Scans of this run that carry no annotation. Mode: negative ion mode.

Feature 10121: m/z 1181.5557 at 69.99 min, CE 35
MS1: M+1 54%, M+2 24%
542.3019 40
756.4186 100
821.7526 63
875.4292 48
1042.6090 56
1122.6357 51
1129.8882 11
1164.6904 53

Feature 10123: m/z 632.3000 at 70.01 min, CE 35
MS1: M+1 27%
179.0667 3
210.1616 5
254.1266 20
272.1249 100
359.2861 16
503.2562 4

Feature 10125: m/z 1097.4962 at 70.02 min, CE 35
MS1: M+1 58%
788.3793 53
889.5325 12
968.2714 100
977.2562 46
996.3037 12
1006.7404 39
1011.0537 42
1053.5898 48

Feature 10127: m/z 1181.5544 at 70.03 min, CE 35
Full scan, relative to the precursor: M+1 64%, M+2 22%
534.4861 47
678.3129 30
744.4027 100
787.3211 13
817.2725 45

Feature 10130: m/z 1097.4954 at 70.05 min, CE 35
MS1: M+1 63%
938.4047 100
1079.3818 34

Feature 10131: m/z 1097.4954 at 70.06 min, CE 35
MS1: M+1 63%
408.2352 20
497.4891 90
504.4328 21
555.4594 87
708.4834 47
790.6044 43
791.4184 12
812.4424 43
846.1525 100
856.3734 25
1002.6827 80
1010.7939 56

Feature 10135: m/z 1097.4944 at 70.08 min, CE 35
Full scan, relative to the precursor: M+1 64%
647.1385 100
1052.9694 52
1076.6680 58

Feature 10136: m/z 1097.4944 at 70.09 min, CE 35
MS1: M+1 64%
582.4559 36
727.2535 12
793.6252 11
825.2262 38
836.3651 10
837.1367 33
855.2020 26
856.6370 15
894.1876 18
962.5504 14
969.7478 31
1038.0840 67
1054.3839 79
1064.6376 14
1079.4958 100
1080.7189 72

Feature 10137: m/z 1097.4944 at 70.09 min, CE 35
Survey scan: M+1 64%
430.2730 8
580.6826 11
591.4480 12
727.2621 100
856.5078 24
857.3341 58
909.2992 11
923.4088 61
947.2156 13
1002.2332 49
1018.9814 13
1025.1653 19
1051.3655 32
1063.0795 12

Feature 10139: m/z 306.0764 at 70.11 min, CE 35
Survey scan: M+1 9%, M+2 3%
127.9998 7
142.9657 13
160.0168 9
176.9813 9
179.0790 7
210.0778 5
254.1006 90
272.1163 100
288.0706 74

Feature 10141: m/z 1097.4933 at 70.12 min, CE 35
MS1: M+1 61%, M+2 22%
458.0688 27
682.3352 26
709.1238 18
724.7156 41
742.8389 91
797.3903 90
812.4526 100
837.4506 58
900.6327 28
1080.5481 19

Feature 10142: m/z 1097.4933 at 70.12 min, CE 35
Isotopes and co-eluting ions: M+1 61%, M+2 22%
383.3193 5
498.3730 10
550.4309 17
667.4209 13
748.6539 9
768.0460 26
792.3157 35
811.4423 9
812.4430 9
839.5704 24
841.1547 3
856.2935 28
857.1890 7
877.6797 13
1003.4493 44
1025.6360 15
1054.7029 11
1081.4954 100

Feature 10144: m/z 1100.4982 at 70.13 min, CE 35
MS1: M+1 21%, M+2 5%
762.5184 76
846.2646 39
962.8633 100

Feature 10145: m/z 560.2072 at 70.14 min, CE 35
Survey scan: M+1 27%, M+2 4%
390.3047 11
395.3028 4
438.3857 8
441.2397 3
464.2983 8
482.2931 35
498.2175 26
508.1889 5
516.3232 55
526.3577 8
542.2311 100

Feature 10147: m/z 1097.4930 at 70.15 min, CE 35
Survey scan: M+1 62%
381.2079 21
496.1010 100
497.5627 17
505.7374 13
548.3481 44
549.6362 25
550.5098 21
551.5844 14
557.3279 61
582.5457 30
608.0618 11
749.6970 56
766.6432 9
812.7449 26
838.4688 70
839.5519 24
855.3016 87
856.6749 58
953.8351 13
1002.6648 25
1003.8203 50
1055.1769 41

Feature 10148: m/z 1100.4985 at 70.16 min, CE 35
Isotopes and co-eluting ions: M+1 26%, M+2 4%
676.4989 40
791.8143 32
819.7764 37
904.5250 26
919.8479 34
982.1848 29
1010.6096 77
1012.7029 100

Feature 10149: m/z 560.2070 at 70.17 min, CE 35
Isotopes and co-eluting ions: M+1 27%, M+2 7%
372.2183 4
390.2543 16
399.2451 3
407.3250 4
420.3725 4
438.3818 15
464.3791 9
482.3812 31
498.2794 25
508.2468 5
516.3229 73
526.3466 10
542.2332 100

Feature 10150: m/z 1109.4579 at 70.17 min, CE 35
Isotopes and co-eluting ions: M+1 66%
560.2819 100
607.3364 56
697.3837 25
750.9875 92
784.2266 39
802.4071 12
823.7568 14
835.4716 24
856.3843 52
989.1604 39
1065.4575 43
1090.6060 37

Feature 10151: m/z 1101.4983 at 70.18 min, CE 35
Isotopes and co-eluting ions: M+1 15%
684.0108 7
727.2725 26
794.3761 18
874.7612 59
887.3873 8
889.2373 43
963.0769 12
1028.0884 90
1071.2324 100
1083.6968 13

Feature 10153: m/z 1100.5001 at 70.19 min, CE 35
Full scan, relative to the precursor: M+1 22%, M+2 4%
429.2849 77
605.4156 46
739.5403 36
839.3624 26
886.3556 48
888.4716 24
1056.5316 100
1081.6917 29

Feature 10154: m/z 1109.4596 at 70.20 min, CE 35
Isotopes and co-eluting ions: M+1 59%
750.4816 73
751.3436 100
768.2891 14
836.3979 11
1017.4304 24
1065.3468 21
1091.4314 16

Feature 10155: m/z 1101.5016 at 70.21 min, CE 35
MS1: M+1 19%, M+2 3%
727.1683 100
729.3841 12
845.5220 75
858.8971 18
875.2388 17
887.5491 48
905.2258 15
961.4784 28
995.8008 7
1035.3945 17
1041.6030 13
1071.0375 55
1082.7461 30
1083.3865 12

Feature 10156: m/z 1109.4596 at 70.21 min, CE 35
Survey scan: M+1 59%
467.2044 23
1092.4998 100

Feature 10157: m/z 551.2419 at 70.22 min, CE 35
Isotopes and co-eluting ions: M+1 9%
178.9383 6
254.0718 34
255.1396 27
256.1624 21
257.1767 15
272.2032 9
273.0474 7
288.1174 13
289.1254 11
290.1502 59
291.1730 27
306.0529 6
307.2061 29
308.1272 100
309.1923 41
342.3463 6
343.2695 6
386.3096 9
422.4111 7
454.1691 14
455.2068 17
471.2896 18
473.3317 6
497.4011 7
499.3837 10
507.0578 13
515.3158 36
533.4450 19

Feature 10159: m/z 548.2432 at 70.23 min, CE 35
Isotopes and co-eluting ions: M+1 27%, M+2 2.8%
179.0632 5
210.0949 5
254.1160 45
272.1190 10
288.0698 50
306.1378 100
340.1661 7
382.1102 3
385.3210 3
452.3262 9
470.3712 8
496.3260 5
504.3019 18
514.3735 14
530.3654 5

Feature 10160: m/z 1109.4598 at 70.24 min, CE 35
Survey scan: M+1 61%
387.0768 33
716.5349 18
929.5424 48
1091.7195 100

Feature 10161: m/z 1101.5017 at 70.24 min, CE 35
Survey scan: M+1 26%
409.0666 15
502.1514 77
781.2512 36
887.4164 100
1035.6060 21
1071.1580 68
1083.2461 82

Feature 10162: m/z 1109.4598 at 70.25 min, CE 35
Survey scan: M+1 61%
792.5254 100
980.7288 47

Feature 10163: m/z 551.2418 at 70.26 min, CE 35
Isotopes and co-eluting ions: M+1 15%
179.0348 10
210.1667 7
254.0873 41
255.2210 28
256.1709 10
257.1821 9
272.0425 14
273.2392 13
289.2897 14
290.1948 37
291.1609 34
306.1851 7
307.1636 22
308.2253 100
309.1367 72
317.2574 9
343.2480 8
428.4053 9
455.3024 17
471.3596 31
473.3449 11
489.5746 11
497.4348 10
499.3799 8
507.4498 28
515.3820 47
517.2658 22
533.1710 29

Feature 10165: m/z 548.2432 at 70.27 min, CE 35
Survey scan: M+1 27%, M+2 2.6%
179.1025 4
210.0943 5
254.0644 46
272.1892 5
288.0361 50
306.1475 100
340.2231 12
452.2407 11
470.2979 10
496.2711 6
504.3140 12
514.2899 13
530.3724 6

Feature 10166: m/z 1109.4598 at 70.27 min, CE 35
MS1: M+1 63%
626.4373 49
868.1157 100
952.4283 42
982.0165 30
1092.2635 17

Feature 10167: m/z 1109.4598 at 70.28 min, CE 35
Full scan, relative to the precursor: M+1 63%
406.4283 32
665.2681 14
703.4912 16
760.6470 34
787.8867 33
794.3834 14
817.3843 25
885.5940 43
957.4929 68
981.6471 42
982.6399 23
991.0461 22
1067.6880 100
1091.8248 25

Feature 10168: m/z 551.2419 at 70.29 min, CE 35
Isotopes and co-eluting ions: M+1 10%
179.1060 11
180.1264 7
254.0700 51
255.1541 23
256.1259 8
272.1518 11
273.0043 6
289.2767 15
290.0852 34
291.1916 23
306.2314 16
307.2472 19
308.2057 100
309.1187 43
342.3298 7
373.4311 6
384.1766 7
386.3837 6
410.6921 6
455.4620 15
469.9384 11
471.2846 14
473.4670 11
497.4706 8
507.4222 23
515.6113 20
517.4009 20
533.4743 13

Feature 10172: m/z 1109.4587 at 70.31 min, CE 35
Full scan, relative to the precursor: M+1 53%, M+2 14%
389.1638 51
447.0848 10
560.8256 9
607.2145 23
753.4511 21
801.9460 72
835.7883 21
869.3131 53
982.0970 68
1049.6147 9
1050.8647 27
1067.4453 100
1093.6293 21

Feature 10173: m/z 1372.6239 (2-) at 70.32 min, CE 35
577.7181 100

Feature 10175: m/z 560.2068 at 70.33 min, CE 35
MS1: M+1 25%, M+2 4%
169.0160 3
338.3102 4
372.2330 3
373.2842 3
390.2716 11
391.3433 9
407.4163 5
421.4368 5
438.3957 6
439.4004 6
441.2551 5
455.2411 3
464.2978 6
465.2507 7
472.3286 6
473.2787 6
482.3262 37
483.3797 30
498.2533 18
499.3497 19
508.3146 4
509.2672 5
516.2590 57
517.3834 60
526.2953 12
527.2050 9
542.2656 98
543.2458 100

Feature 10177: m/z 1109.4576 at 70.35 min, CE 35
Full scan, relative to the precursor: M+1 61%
726.3193 22
766.8223 15
974.7408 35
982.5634 100
1068.1370 23
1083.8240 18
1092.3610 33
1093.4594 52

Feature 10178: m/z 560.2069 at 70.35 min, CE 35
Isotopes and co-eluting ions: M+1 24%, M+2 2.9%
339.3629 4
356.2888 4
357.2912 4
364.2026 4
372.3529 3
382.3195 3
390.2843 8
391.3783 12
407.3149 4
438.4358 6
439.3937 7
442.3574 4
464.3792 5
465.4367 7
473.3608 6
482.2927 27
483.3334 35
498.2532 14
499.3865 19
508.2251 5
509.3515 5
516.3618 49
517.3884 54
526.3542 9
527.3444 8
542.2343 67
543.2381 100

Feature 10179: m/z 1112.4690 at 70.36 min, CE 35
595.5039 10
685.5962 15
797.4918 9
804.2382 12
820.4542 21
823.8390 24
838.2603 19
938.3312 21
966.3530 25
992.5020 39
1035.3629 9
1050.2346 37
1068.6008 56
1080.7031 42
1084.3552 100
1093.2678 15
1094.4719 31

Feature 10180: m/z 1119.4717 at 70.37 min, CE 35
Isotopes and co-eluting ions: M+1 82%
328.0056 16
457.2320 4
526.3389 8
536.9560 5
565.0912 4
570.3260 23
583.1082 11
588.4465 3
598.9962 7
617.1066 25
635.2300 59
696.6456 3
735.4934 5
738.9744 3
807.1583 6
815.5619 5
825.4319 4
859.3922 27
877.3922 100
945.3290 5
967.3419 6
990.5559 4
1075.2800 3
1101.5040 15

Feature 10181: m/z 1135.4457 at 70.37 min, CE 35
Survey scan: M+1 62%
343.9215 11
370.8745 5
557.2460 8
584.2468 9
632.7700 5
651.3550 46
829.4456 10
841.6262 9
849.4574 45
875.1483 10
880.3047 6
885.5846 5
893.3455 100
909.2773 5
953.4575 6
997.3835 14
1088.6572 8
1091.4265 14
1117.2258 28

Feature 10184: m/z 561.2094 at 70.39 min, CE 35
372.1624 4
381.3826 4
390.3174 13
391.3890 12
407.2472 4
416.2678 3
430.4073 4
438.3705 7
439.3791 7
441.2330 3
464.2980 8
465.3433 6
473.3098 4
482.2776 28
483.2858 31
498.2796 18
499.3762 20
508.2359 4
509.3078 5
516.3350 48
517.2548 53
526.2332 5
527.3950 10
542.2470 70
543.2961 100

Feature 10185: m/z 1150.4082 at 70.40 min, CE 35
340.7289 5
359.0028 57
360.1810 23
412.3940 5
430.1391 3
463.0547 6
474.1489 4
580.8513 8
601.3096 100
602.1052 18
603.0465 9
604.3235 12
620.3396 10
666.9097 5
812.7041 7
847.4363 6
857.4775 5
891.2804 4
899.4418 7
907.9346 15
908.9672 18
909.6233 7
970.6067 6
1133.0836 14

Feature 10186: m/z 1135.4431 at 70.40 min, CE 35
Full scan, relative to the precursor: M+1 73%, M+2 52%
496.4422 15
548.5707 4
585.2079 6
586.1584 10
633.3690 12
651.3468 71
683.0455 5
685.1234 15
757.2715 6
764.3750 12
794.2482 7
802.3576 5
831.6813 4
841.3314 8
844.8140 8
849.2599 58
875.3392 9
893.3289 100
939.5200 17
988.9465 10
1073.2495 7
1101.3420 7
1113.3867 3
1116.5913 19
1117.3386 8

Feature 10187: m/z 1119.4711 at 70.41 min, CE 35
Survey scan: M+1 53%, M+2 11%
328.1991 22
476.3019 6
570.5236 17
583.4926 8
588.1349 7
601.3638 6
604.5579 6
617.1711 39
618.1287 6
635.1963 73
639.5059 3
699.3041 4
775.2366 4
789.2285 5
829.3411 9
833.5205 7
859.4078 22
877.3679 100
878.0973 4
925.2069 9
929.4821 5
955.7271 9
981.5658 3
1074.4597 9
1101.4338 34

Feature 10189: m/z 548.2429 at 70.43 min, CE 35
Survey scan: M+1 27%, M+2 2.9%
159.9778 4
179.1099 6
210.0150 6
254.0243 43
255.1198 21
272.1718 6
273.0170 5
288.1398 55
289.2310 21
306.0967 100
307.2382 44
340.2515 4
341.2004 4
382.1886 7
383.1927 5
385.3253 4
452.2757 5
453.4116 10
470.2030 7
471.3912 13
496.3223 6
497.4319 9
504.4733 6
505.4006 17
514.2376 20
515.4322 23
530.2861 5
531.2440 7

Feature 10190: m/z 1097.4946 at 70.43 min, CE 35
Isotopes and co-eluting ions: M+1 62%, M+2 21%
390.4223 43
737.1647 60
848.4650 100
1079.6770 20

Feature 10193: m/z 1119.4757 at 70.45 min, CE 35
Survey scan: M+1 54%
328.1299 34
506.2503 10
532.1296 8
570.1749 10
583.3277 8
617.2363 27
633.3242 5
635.3082 79
711.5636 28
775.4485 59
793.3634 9
825.4501 7
830.7803 49
833.3170 22
846.1521 15
859.3704 23
877.4055 100
920.5823 9
954.5875 12
965.3995 6
972.2720 16
989.6707 14
998.8448 13
1031.6228 18
1075.3624 16
1083.3481 5
1087.2096 13
1101.3927 37

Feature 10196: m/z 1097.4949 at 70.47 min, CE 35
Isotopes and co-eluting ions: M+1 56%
527.3225 31
729.1551 47
769.6832 14
837.5370 19
891.7676 18
932.6466 100
959.3181 50
1053.1532 50

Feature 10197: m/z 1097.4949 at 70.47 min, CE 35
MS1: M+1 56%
441.5251 32
639.6854 19
791.5511 34
800.4683 100
811.5237 36
1036.6160 66
1081.3069 59

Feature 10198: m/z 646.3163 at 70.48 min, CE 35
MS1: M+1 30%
210.1532 5
254.0917 23
272.1447 100
306.2125 5
373.3147 27

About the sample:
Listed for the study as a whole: Petroselinum crispum, blank sample
Mass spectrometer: LTQ-FT (Thermo Fisher Scientific)
Sample: treatment: cultivation shelf grown; organism: Petroselinum crispum; cultivar: Paramount; tissue: root
Data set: LC-MS analysis of parsley
Accession: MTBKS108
